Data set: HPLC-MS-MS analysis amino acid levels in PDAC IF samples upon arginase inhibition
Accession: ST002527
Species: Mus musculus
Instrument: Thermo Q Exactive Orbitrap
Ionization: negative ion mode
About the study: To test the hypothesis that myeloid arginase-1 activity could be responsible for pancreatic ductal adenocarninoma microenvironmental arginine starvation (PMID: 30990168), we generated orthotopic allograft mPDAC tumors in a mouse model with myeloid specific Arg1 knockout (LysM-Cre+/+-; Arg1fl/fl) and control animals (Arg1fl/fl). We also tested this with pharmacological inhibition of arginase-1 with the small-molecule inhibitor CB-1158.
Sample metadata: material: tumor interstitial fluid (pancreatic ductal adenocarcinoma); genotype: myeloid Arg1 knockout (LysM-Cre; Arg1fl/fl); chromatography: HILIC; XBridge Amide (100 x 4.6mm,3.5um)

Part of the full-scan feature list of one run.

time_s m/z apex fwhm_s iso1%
213 98.3213 4.3e5 18 -
213 215.0020 3.9e5 21 -
213 117.9287 3.2e5 17 -
213 101.2600 3.1e5 8 -
213 459.3703 3.0e5 8 -
213 437.2904 2.9e5 11 -
213 77.7941 2.8e5 10 -
213 315.1368 2.7e5 6 -
213 487.4001 2.5e5 8 -
213 89.6080 2.3e5 7 -
213 172.9579 2.2e5 13 -
213 81.2981 2.0e5 6 -
213 151.5717 1.2e5 7 -
213 91.7406 1.2e5 7 -
214 283.1372 7.1e5 11 -
214 317.2250 5.9e5 14 -
214 245.0835 4.0e5 7 -
214 308.0055 3.0e5 12 -
214 390.2399 2.4e5 11 -
214 233.1546 2.2e5 21 -
214 263.1288 2.1e5 12 -
214 201.0255 2.1e5 10 -
214 79.9554 2.1e5 21 -
214 234.9747 1.3e5 11 -
215 375.2484 6.5e5 14 -
215 461.3477 5.9e5 8 -
215 261.1345 4.9e5 14 -
215 418.0918 3.5e5 15 -
215 120.0383 1.7e5 218 -
217 205.1597 5.6e5 32 -
217 157.1234 4.3e5 15 -
217 168.9894 4.2e5 8 -
217 212.9791 1.8e5 10 -
217 307.1584 1.8e5 8 -
218 335.2957 5.7e5 11 33
218 295.1373 5.1e5 11 -
218 337.3123 4.8e5 10 -
218 211.1338 4.5e5 12 -
218 245.0125 4.0e5 12 -
218 357.2807 3.8e5 11 -
